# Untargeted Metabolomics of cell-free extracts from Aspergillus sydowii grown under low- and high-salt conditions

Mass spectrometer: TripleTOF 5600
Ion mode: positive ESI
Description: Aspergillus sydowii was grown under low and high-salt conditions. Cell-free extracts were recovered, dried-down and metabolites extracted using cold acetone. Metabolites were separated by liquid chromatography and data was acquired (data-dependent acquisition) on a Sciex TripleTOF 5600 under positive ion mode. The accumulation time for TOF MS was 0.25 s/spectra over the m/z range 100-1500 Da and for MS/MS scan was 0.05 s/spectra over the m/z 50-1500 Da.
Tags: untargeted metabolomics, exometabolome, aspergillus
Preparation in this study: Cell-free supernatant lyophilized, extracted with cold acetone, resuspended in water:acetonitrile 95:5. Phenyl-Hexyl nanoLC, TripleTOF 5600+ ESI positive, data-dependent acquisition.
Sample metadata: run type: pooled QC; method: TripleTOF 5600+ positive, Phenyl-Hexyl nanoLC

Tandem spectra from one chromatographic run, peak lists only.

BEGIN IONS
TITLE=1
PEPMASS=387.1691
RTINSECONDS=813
387.1717 100
370.1610 6
370.1389 10
302.1905 3
272.1165 3
213.0668 4
202.1222 2
202.1132 7
192.0426 5
165.0888 3
157.1047 5
149.0904 7
129.1139 5
112.0852 8
END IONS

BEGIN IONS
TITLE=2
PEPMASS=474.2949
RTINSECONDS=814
457.2771 28
457.2536 38
433.1387 29
430.2409 100
371.2310 28
243.1236 22
239.1466 73
216.1214 60
202.1047 47
195.1156 22
177.1098 46
133.0852 36
89.0617 28
87.0451 31
END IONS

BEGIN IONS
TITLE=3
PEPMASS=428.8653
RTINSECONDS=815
411.2014 11
411.1251 100
393.0966 8
341.0292 13
341.0141 41
324.2272 8
285.1938 24
284.6960 18
269.0822 7
241.1113 9
241.0340 28
235.1085 17
223.0263 15
202.1073 20
END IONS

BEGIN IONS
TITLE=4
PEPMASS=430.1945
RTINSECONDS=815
412.1192 3
298.2025 8
255.1609 3
242.1394 10
216.1227 100
176.0924 8
159.0656 13
133.0505 1
123.1173 13
115.0392 2
END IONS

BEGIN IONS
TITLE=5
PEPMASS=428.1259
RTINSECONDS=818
410.1182 100
392.1132 4
382.1293 5
368.1173 6
364.1266 2
364.1068 3
351.1064 2
350.0925 2
320.1245 2
312.0482 2
242.0390 2
235.1085 2
202.1071 8
194.0192 2
END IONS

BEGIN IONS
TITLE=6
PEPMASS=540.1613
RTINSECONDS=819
406.0938 100
388.0713 5
358.0741 5
352.0765 10
333.0601 6
314.0500 8
303.0518 14
302.0448 64
298.0449 13
284.0436 8
272.0295 5
260.0351 52
243.0289 8
242.0191 7
END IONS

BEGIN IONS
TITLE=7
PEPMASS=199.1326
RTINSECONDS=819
199.1301 100
171.1377 22
153.0908 47
135.0793 49
129.1274 5
125.0966 81
111.1173 36
107.0847 17
97.1021 39
83.0867 9
79.0554 5
69.0733 9
69.0358 3
55.0594 6
END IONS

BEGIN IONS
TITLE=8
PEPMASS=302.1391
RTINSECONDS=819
302.1421 8
284.0470 3
266.0210 9
260.0436 5
245.0721 11
245.0601 7
227.0554 100
209.0471 11
208.0862 63
202.1126 4
171.1012 47
153.0928 4
135.0783 5
125.0952 16
END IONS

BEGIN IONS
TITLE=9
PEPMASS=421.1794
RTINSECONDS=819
403.1908 1
403.1195 4
401.1771 87
383.1651 100
365.1617 2
359.1413 4
359.1306 1
355.1625 2
339.1802 5
337.1522 2
251.0820 1
233.0755 17
215.0647 1
171.0998 2
END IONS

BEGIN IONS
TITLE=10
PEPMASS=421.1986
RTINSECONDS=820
421.1948 4
403.1309 1
401.1773 88
383.1656 100
365.1530 1
359.1298 5
355.1656 1
341.1306 2
339.1754 2
337.1574 2
250.1558 1
233.0755 15
215.0657 2
171.0996 2
END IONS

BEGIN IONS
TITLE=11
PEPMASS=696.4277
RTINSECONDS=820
679.4116 55
265.1660 54
221.1415 35
177.1173 75
133.0941 22
133.0827 84
89.0603 100
87.0436 4
END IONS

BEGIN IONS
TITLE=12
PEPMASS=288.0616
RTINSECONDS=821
288.0641 100
270.0789 21
270.0583 27
265.0339 24
247.0252 100
245.1367 21
242.0596 27
229.0124 20
198.0341 20
160.9915 21
158.9786 21
156.1368 99
123.1161 57
100.0751 36
END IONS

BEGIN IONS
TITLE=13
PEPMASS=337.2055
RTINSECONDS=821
337.2033 38
319.1702 37
284.1899 39
265.1646 40
261.8244 47
250.1544 39
233.0751 49
228.1168 77
216.1239 87
202.1107 100
202.1004 78
190.1286 70
143.0957 94
124.1163 47
END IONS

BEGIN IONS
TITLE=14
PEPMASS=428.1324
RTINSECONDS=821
428.1359 43
410.1187 100
392.1058 9
384.1288 4
382.1211 6
368.1351 9
366.1441 8
364.1171 4
345.2194 6
263.0982 6
235.1088 29
202.1027 14
123.1163 5
120.0801 4
END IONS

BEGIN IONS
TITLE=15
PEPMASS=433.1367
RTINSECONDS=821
433.1382 97
415.1793 23
415.1255 100
396.9743 30
387.1348 7
263.0417 18
245.0930 5
245.0305 49
227.1414 9
227.0489 4
227.0292 16
202.1073 2
158.9980 4
156.9793 8
END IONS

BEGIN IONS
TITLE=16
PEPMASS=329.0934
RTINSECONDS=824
329.0892 29
291.0499 35
288.0569 75
283.0535 51
271.2622 50
255.1139 88
247.0319 50
202.1069 94
197.0818 32
184.1740 27
174.9938 35
170.1572 100
143.0962 27
123.1168 30
END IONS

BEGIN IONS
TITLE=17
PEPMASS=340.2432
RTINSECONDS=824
305.1479 8
285.1647 5
284.1850 5
282.2070 100
268.1997 6
268.1809 9
259.1390 6
245.1411 5
236.1996 6
227.1389 5
202.1041 17
184.1347 4
143.0968 7
133.0917 5
END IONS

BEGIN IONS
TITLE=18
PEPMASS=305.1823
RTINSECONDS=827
305.1854 63
287.1264 10
287.0594 5
259.1822 6
259.1210 8
234.1414 5
202.1100 19
192.1025 100
189.1304 12
146.0966 11
145.0507 6
143.0942 10
123.1165 10
112.1110 5
END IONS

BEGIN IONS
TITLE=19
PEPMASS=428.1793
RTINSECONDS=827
410.1774 6
387.1925 13
263.1235 8
263.1075 16
245.1611 4
235.1081 100
224.1359 4
217.0951 7
202.1120 10
184.1377 5
145.0504 5
143.0934 5
123.1150 9
120.0826 13
END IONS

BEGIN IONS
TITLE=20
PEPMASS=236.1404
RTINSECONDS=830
236.1392 100
218.2148 1
218.2062 1
218.1144 3
218.0264 3
208.1397 2
191.1121 1
190.9884 1
190.9800 1
190.0891 2
180.0752 10
177.9977 1
159.0660 4
140.0825 1
END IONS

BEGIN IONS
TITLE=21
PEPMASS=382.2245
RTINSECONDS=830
382.2211 20
364.1753 26
324.2179 31
245.1422 5
216.1190 66
203.1130 25
202.1106 100
177.1052 5
166.0934 4
145.0506 50
144.0791 8
133.0863 48
113.0571 11
89.0607 34
END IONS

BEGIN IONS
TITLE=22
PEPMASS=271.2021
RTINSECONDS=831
271.2020 100
253.1085 25
235.0853 5
229.2148 11
229.0940 16
225.0536 5
211.1044 4
197.1317 4
188.9803 13
183.0879 10
183.0486 15
174.1450 7
169.1305 9
70.0657 8
END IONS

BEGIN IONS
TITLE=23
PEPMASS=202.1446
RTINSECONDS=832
202.1420 100
184.1324 18
184.0973 11
156.9717 3
156.1384 97
156.1015 65
156.0041 7
155.9985 7
132.1011 48
118.0867 30
114.9693 6
86.0967 63
72.0811 3
71.0509 5
END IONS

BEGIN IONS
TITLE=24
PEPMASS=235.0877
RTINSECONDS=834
235.0868 100
217.1943 10
217.1139 1
207.1061 1
206.0820 1
191.1819 1
189.9885 1
179.1038 1
179.0702 1
175.1482 2
161.0573 1
147.1136 1
144.9900 1
123.0411 1
END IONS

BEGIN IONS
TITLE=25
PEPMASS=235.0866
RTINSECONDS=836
235.0870 100
217.1941 8
217.0547 1
206.0806 1
191.1728 1
190.1332 2
189.0604 1
179.1130 1
177.1705 1
175.1495 1
171.1136 1
161.1373 1
160.9765 1
123.0441 2
END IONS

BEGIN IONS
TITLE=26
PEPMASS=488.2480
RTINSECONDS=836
488.2513 100
470.2758 3
452.2424 3
442.1074 2
396.0399 6
378.0478 3
356.1971 2
354.1365 2
300.0779 3
300.0527 7
274.1296 40
217.0715 2
216.1239 23
123.1189 3
END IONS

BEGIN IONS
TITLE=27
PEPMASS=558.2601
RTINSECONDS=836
558.2637 100
445.1971 11
445.1747 9
408.1650 7
408.1535 5
329.1821 22
328.2008 43
303.2054 86
285.1960 6
228.1696 37
216.0979 15
215.1135 12
190.1192 19
86.0976 18
END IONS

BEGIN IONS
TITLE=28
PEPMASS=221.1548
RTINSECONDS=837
221.1518 100
206.1610 8
203.1804 8
203.1410 6
193.1570 29
193.1107 5
188.1156 10
175.1499 13
175.1049 6
165.0885 11
165.0726 6
153.0900 6
111.0806 6
57.0734 5
END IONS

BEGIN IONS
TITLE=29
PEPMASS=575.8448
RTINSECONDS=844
544.2608 16
375.2074 20
331.1669 19
316.0976 20
287.1499 72
243.1221 60
216.1367 15
216.1209 87
177.1124 47
155.0761 26
133.0868 100
131.0671 21
113.0591 18
89.0615 47
END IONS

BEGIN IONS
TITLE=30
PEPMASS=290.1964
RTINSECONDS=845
272.1436 21
244.1628 10
244.0951 24
243.1485 14
227.1392 14
202.1495 21
202.1048 71
197.0938 100
193.1394 11
186.0257 12
174.0511 15
155.0855 25
132.1019 11
127.0874 13
END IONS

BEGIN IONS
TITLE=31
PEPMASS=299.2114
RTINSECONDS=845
299.2114 25
283.0505 100
281.1243 8
281.0490 13
267.0273 8
202.1058 11
186.9986 11
171.1268 18
165.0787 13
147.0670 15
135.0812 29
129.0549 16
123.1162 9
116.0705 18
END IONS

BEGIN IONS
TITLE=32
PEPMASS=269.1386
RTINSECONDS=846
269.1360 100
251.1724 15
251.1358 37
251.1115 7
241.1572 4
233.1684 11
233.1087 4
228.1401 11
227.0923 11
223.0646 23
213.1291 9
207.0255 7
175.1161 5
149.0957 10
END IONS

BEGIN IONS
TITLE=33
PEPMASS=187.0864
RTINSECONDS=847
187.0866 100
171.9737 2
171.0838 6
145.9559 8
142.9901 3
141.9579 23
141.1302 2
140.9851 5
140.9635 4
128.9518 13
116.9481 3
113.9654 3
98.9799 3
97.9675 3
END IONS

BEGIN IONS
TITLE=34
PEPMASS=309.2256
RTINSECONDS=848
309.2232 100
291.1971 27
273.1829 16
254.8651 18
235.1711 14
221.1650 21
221.1485 17
202.1033 19
193.1562 17
183.1121 17
175.1283 33
165.0891 14
117.0921 78
59.0518 48
END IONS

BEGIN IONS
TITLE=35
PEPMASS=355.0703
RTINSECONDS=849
355.0711 100
339.0378 3
337.1150 3
310.2280 2
297.0796 3
281.0663 7
267.0011 41
263.1628 7
229.1331 8
227.1414 5
202.1090 8
168.1338 3
123.1141 4
73.0483 6
END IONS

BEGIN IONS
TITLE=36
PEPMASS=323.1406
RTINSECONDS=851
323.1364 47
305.1514 17
243.1508 12
235.0435 15
224.1230 13
202.1111 37
189.9870 20
184.1361 15
155.0815 34
151.1194 16
148.0471 16
148.0381 36
147.0767 12
130.0644 100
END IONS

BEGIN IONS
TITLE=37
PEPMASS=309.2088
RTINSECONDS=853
309.2048 100
291.1927 37
291.1489 11
273.1824 19
263.1724 7
245.1403 8
221.1521 28
202.1053 11
183.1128 22
175.1482 7
123.1209 7
117.0915 13
81.0718 9
59.0528 13
END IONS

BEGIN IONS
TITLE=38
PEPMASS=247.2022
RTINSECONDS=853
229.1181 23
229.1074 95
219.1614 100
219.1461 33
205.0671 39
202.1612 64
202.1427 60
201.0097 28
158.9759 25
131.0518 23
120.0832 49
115.0709 35
115.0575 21
75.0279 52
END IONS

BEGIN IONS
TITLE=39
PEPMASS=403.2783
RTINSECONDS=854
385.2111 14
311.1413 5
202.1419 100
202.1124 4
202.1039 1
197.0736 1
185.0768 4
184.1320 21
157.0871 5
156.1395 24
132.0998 56
102.0876 3
86.0938 16
END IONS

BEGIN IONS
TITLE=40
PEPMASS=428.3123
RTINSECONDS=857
328.6892 6
313.1590 7
263.1039 17
235.1084 100
217.0950 6
202.1468 21
184.1323 5
175.0897 5
166.0897 9
156.1370 8
133.0876 8
132.1024 17
120.0803 10
89.0614 6
END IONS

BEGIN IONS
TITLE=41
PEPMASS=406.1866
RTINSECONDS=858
406.1845 96
388.1912 3
388.1701 3
308.1478 5
228.1807 12
227.1878 3
227.1714 9
224.0918 31
206.0822 100
205.0615 6
205.0440 10
161.0654 7
149.0494 4
136.0668 3
END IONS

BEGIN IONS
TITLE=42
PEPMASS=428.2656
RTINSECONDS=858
328.6923 6
313.1531 6
312.1263 7
263.1093 17
243.1496 6
235.1082 100
217.0969 8
202.1441 15
177.1159 6
166.0868 8
156.1377 7
133.0850 16
132.0986 9
86.0988 6
END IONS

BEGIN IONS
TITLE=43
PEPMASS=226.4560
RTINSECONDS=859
210.0338 21
208.1101 83
206.1132 19
198.1672 26
197.1278 100
183.1070 51
175.1183 32
169.0864 28
162.1033 18
152.1151 27
152.1012 51
133.0712 35
124.1108 34
123.0068 19
END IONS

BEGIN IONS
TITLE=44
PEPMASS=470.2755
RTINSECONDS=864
470.2710 100
452.1684 39
283.2019 31
271.1679 76
240.1047 19
202.1073 17
177.1169 25
177.1009 16
172.1261 40
172.0993 65
134.0895 28
133.0818 35
99.0431 18
89.0597 49
END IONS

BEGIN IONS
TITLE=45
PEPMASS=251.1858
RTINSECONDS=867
233.1367 100
215.1259 5
209.0829 16
205.0874 6
195.1234 6
177.1163 5
177.0583 7
157.1033 6
156.9958 17
149.0235 15
139.0393 38
121.0302 8
89.0605 7
75.0273 10
END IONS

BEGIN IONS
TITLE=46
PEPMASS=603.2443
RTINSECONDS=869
567.3695 17
528.2471 15
528.2122 51
470.1694 100
444.1986 40
430.1739 56
413.1623 15
413.1479 24
373.1858 16
298.1562 17
258.1209 21
241.0929 14
240.1098 78
213.0574 22
END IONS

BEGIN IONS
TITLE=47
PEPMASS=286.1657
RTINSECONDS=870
286.1653 88
280.1384 39
251.1305 8
245.1545 8
245.0749 4
228.1794 100
227.1711 48
202.1073 10
196.0279 7
168.1391 23
165.0732 8
123.1173 24
86.0948 4
86.0583 12
END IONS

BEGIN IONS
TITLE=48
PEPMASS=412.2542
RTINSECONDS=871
395.2563 2
395.2343 7
395.2144 4
394.2178 7
377.2182 54
333.1953 15
289.1632 26
245.1366 17
239.1500 5
203.1034 2
202.1094 8
201.1136 100
183.0980 3
123.1139 3
END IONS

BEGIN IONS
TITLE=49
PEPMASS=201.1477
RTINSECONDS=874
192.0884 2
159.9739 6
159.0807 4
155.9725 5
155.1413 3
155.1071 100
141.9735 3
137.0928 5
129.0522 10
127.1151 3
127.1026 3
119.0850 4
109.0995 33
67.0574 3
END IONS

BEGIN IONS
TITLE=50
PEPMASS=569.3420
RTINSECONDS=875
569.3456 100
451.3033 13
369.2424 39
369.2228 11
123.1145 4
END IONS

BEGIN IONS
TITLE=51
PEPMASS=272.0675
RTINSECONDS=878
254.1733 12
254.1151 15
254.0940 7
245.0454 13
231.0358 54
228.0430 25
227.0354 88
226.0309 19
201.1597 6
200.0594 6
200.0509 12
170.0012 7
142.9792 8
140.1073 100
END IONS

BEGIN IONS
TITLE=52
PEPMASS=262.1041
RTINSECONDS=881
244.1617 9
244.1078 32
244.0911 100
204.0071 27
201.9859 12
188.9892 16
174.0983 15
158.9874 11
158.9768 31
158.0336 11
158.0029 51
145.9651 30
124.1115 10
113.9727 9
END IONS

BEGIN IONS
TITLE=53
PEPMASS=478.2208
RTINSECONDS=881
478.2263 100
442.8079 3
287.1438 5
223.1057 6
202.1316 15
159.0686 10
146.0663 2
145.0469 11
136.0603 3
123.1209 6
121.9792 3
120.0579 54
103.0370 3
89.0639 3
END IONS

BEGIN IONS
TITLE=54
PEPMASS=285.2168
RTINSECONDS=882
285.2182 100
269.0074 5
268.9872 8
267.1959 8
267.1367 4
266.9956 4
227.1706 6
211.1440 6
202.1042 3
197.1204 3
188.1661 15
183.1490 5
172.1309 6
70.0671 10
END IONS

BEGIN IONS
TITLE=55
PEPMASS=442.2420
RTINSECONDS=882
442.2444 100
310.2023 4
303.2011 1
298.2078 2
263.1470 1
254.1431 5
228.7742 2
228.1226 60
216.1228 18
184.1067 1
176.1140 1
171.0637 9
123.1138 3
84.0787 2
END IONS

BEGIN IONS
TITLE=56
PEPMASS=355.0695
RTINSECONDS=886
355.0695 100
338.1122 2
337.2254 2
320.1080 3
319.1570 3
309.1022 2
285.0114 2
281.0488 4
268.9786 4
267.0006 32
245.1520 2
202.1105 4
190.1247 3
73.0483 4
END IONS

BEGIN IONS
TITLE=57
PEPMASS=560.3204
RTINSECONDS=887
520.0092 6
519.2007 56
514.2004 5
514.1022 4
502.2367 6
501.2281 6
489.3150 4
300.1701 100
300.0656 7
261.1598 32
259.0510 6
241.0699 5
241.0386 5
130.0648 54
END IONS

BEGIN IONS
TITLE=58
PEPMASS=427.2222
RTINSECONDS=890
409.2064 100
409.1784 9
371.2317 8
363.1804 7
339.0406 7
324.2149 9
245.1481 7
241.0787 8
225.1053 75
216.1266 9
207.0869 20
202.1075 22
185.1166 9
143.0973 10
END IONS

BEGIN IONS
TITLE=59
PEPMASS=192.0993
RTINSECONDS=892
192.1016 100
176.9837 2
175.1009 2
174.1006 14
174.0540 2
146.9744 12
146.1036 4
146.0038 4
145.9624 2
136.0401 2
134.0679 6
133.0650 2
131.9538 2
130.9427 2
END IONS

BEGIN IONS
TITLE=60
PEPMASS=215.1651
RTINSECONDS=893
197.1154 49
186.1284 22
183.0978 6
169.1156 10
157.0455 17
157.0343 34
157.0153 10
151.1106 13
129.0020 13
127.1132 100
127.0262 8
123.0802 10
121.0631 7
109.1013 29
END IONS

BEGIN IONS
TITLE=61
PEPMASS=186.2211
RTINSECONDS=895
169.1967 100
169.1425 8
169.1297 8
169.1174 9
151.1125 8
139.9745 7
113.1385 53
99.1208 85
85.8805 4
85.1037 60
71.0886 71
57.0743 53
END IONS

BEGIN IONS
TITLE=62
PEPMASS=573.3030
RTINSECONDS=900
573.3033 100
526.3201 2
402.2015 1
373.1942 14
327.1030 1
326.1950 3
295.1233 1
287.1078 1
284.1848 3
228.1269 3
202.1072 42
162.0720 1
145.0534 1
123.1181 3
END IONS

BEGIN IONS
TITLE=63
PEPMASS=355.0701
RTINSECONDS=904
355.0725 100
337.1881 5
337.1483 4
337.1003 3
314.0151 3
281.0605 13
281.0405 3
268.9911 3
268.9721 2
267.1184 5
266.9983 29
202.1031 6
143.0928 2
73.0486 2
END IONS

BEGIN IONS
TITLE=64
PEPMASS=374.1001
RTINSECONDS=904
358.0965 8
358.0685 100
356.0701 9
288.0037 6
284.0417 6
270.0002 44
269.0046 22
267.9973 7
260.1903 7
211.1424 5
188.1639 20
145.0529 5
123.1157 5
73.0488 7
END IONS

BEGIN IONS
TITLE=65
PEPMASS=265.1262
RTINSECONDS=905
265.1241 38
248.1200 14
247.1927 13
247.1124 48
245.1745 33
219.1550 65
219.0821 17
217.1391 100
205.0649 41
179.0596 18
175.1158 18
145.0630 14
135.0600 15
105.0348 18
END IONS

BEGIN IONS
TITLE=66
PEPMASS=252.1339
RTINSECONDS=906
234.1420 30
234.0993 3
234.0148 20
206.1286 100
188.9779 7
188.0138 4
158.9707 3
150.0627 4
150.0349 7
140.0407 6
139.0522 3
139.0405 5
138.0671 21
75.0286 3
END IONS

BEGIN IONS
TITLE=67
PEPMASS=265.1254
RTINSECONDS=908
265.1287 40
247.1822 27
247.1113 72
245.1639 22
229.0975 32
219.1565 100
217.1417 73
205.0631 40
179.0533 31
175.1117 65
171.0806 25
159.0815 21
135.0615 18
105.0348 20
END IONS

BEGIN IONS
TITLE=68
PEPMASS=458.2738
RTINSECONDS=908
458.2734 100
283.1858 1
273.1114 1
272.1104 3
272.0904 1
258.1618 3
255.1601 1
244.1532 13
228.1320 1
228.1163 1
216.1216 7
202.1078 24
145.0516 1
123.1186 3
END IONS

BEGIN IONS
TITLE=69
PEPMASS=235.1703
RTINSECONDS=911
235.1690 100
217.1944 19
217.1299 4
217.0969 2
189.9889 5
188.9882 3
179.1065 5
177.1632 2
175.1464 6
161.1381 3
160.9562 2
157.0983 2
153.1160 2
133.1030 2
END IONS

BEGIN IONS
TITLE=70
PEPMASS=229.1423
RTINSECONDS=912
229.1430 100
211.1304 25
211.1086 15
187.9843 17
184.1325 33
183.0535 15
182.9693 12
181.0317 12
165.1235 9
155.1120 13
151.0355 17
141.9579 13
141.0885 13
133.1038 13
END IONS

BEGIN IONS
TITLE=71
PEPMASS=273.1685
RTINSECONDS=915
273.1674 100
255.1681 12
255.1491 15
238.1910 9
237.1492 33
227.1414 11
227.0635 11
227.0393 10
219.1448 15
214.0634 17
202.1143 8
199.1267 14
195.1392 8
153.1285 11
END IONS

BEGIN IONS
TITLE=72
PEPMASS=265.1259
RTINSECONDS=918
265.1265 60
247.1781 29
247.1303 16
247.1131 46
245.1776 24
219.1559 100
217.1419 82
205.0692 35
179.0578 18
175.1136 43
155.0842 22
145.0710 15
115.0562 14
105.0344 15
END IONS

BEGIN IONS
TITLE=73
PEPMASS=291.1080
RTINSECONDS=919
291.1096 7
273.2327 2
273.1277 8
255.1354 1
245.1482 4
203.0662 5
202.1264 2
159.0859 2
159.0651 100
159.0211 3
157.0332 2
145.0600 2
131.0938 1
99.0466 6
END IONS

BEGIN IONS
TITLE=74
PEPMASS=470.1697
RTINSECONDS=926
470.1668 91
453.2666 13
435.2627 35
391.2327 9
347.2053 8
303.1806 13
259.1551 12
241.0924 4
240.1073 100
223.0852 10
215.1275 53
213.0580 17
212.1199 8
149.0975 7
END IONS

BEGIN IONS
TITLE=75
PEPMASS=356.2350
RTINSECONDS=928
356.2364 100
338.2693 8
338.2251 10
332.7344 7
315.0736 10
282.0502 8
268.0022 34
266.9976 9
259.1729 8
258.1699 7
202.1030 18
197.1343 10
171.1280 8
123.1171 9
END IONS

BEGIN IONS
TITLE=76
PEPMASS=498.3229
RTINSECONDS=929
498.3248 100
453.2737 5
453.2589 3
435.2618 50
350.0872 3
347.2177 7
325.7243 4
325.1644 4
303.1805 15
285.1750 4
284.7011 4
259.1734 3
259.1523 10
215.1292 63
END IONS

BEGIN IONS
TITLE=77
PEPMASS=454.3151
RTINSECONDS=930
454.3174 100
436.2668 2
398.2486 2
354.2285 17
348.2142 1
346.0626 1
314.1884 4
304.1848 3
260.1622 1
259.1544 3
240.1531 1
216.1317 11
215.1280 9
212.0948 1
END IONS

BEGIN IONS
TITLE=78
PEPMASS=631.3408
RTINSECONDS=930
631.3333 47
595.2515 14
498.3087 67
442.2424 100
417.2242 15
371.2613 12
371.2328 99
314.1992 51
312.2259 14
256.1590 10
256.1499 10
216.1424 12
158.1187 16
124.1111 16
END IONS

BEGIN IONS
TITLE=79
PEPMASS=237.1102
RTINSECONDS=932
237.1134 85
219.1555 100
219.1041 18
217.1470 20
217.1351 59
195.9153 14
195.0973 30
191.1401 11
181.1337 13
179.1001 20
149.0620 22
131.0466 15
125.0679 11
91.0578 18
END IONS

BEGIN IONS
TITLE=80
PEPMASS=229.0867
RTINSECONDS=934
229.0832 100
211.1303 16
211.1099 3
193.1279 5
187.9839 17
187.1596 4
183.1079 5
183.0479 11
182.9674 7
141.9580 4
141.9487 4
141.0898 4
137.9700 4
135.0446 40
END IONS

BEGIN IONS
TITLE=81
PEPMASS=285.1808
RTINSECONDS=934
285.1794 52
267.1929 21
267.1584 14
267.1307 9
258.1718 8
239.1130 13
227.1291 6
211.1123 39
203.1051 7
197.1521 7
183.1132 100
174.1470 10
159.1399 5
123.1196 10
END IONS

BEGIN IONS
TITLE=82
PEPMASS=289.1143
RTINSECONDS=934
289.1184 100
271.2142 16
271.1050 14
271.0504 7
253.0818 16
248.0225 7
165.0533 5
143.0944 2
137.0733 5
137.0539 18
133.0280 7
123.1168 5
END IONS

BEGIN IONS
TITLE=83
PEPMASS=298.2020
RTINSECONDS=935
298.2028 100
282.0518 74
281.1515 4
281.0571 4
280.1956 6
266.0241 3
266.0151 3
252.2027 3
195.1401 3
167.1436 46
132.0565 2
123.1153 3
115.0406 6
109.1091 2
END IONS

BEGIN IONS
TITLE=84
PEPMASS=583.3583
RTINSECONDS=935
369.2400 100
298.2029 10
286.1749 1
216.1226 56
168.1433 5
123.1140 4
END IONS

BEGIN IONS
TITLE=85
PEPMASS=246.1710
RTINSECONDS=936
246.1676 33
228.1455 8
200.1631 100
158.9785 2
132.1019 18
86.0971 13
END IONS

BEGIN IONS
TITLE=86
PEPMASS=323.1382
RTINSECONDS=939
305.2492 18
305.2104 48
305.1731 16
305.1302 100
289.1304 7
202.1086 11
175.0895 17
174.0766 7
160.0742 15
158.0577 57
157.0759 7
131.0501 82
130.0626 12
127.0810 9
END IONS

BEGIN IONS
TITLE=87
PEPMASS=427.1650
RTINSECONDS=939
327.7108 39
272.1110 18
213.0509 47
202.1086 100
197.0994 46
180.0714 87
149.1014 26
END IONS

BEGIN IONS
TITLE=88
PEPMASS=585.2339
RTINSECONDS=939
510.2095 100
510.1689 13
493.1803 11
470.1707 26
444.2156 18
444.1887 25
413.1480 12
355.1809 10
355.1632 22
327.1772 11
324.1356 11
280.1400 24
240.1090 32
213.0557 11
END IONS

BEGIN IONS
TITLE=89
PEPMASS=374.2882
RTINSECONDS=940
358.0699 100
357.0660 6
356.2109 5
338.2725 12
328.1337 5
320.2567 14
270.0019 22
269.9869 8
268.9970 20
268.0009 11
256.1884 14
238.1798 48
202.1115 5
73.0479 8
END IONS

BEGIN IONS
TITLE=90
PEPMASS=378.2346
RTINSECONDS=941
360.2532 37
360.1675 40
351.2102 32
347.9831 42
285.1819 33
250.1580 24
216.1275 43
210.1154 35
202.1060 100
184.1332 27
159.0620 60
143.0905 44
124.1111 44
123.1152 51
END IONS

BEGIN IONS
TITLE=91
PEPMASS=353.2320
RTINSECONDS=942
335.1968 100
317.2226 11
317.1786 5
279.1874 5
207.0992 25
145.0670 7
143.0974 7
END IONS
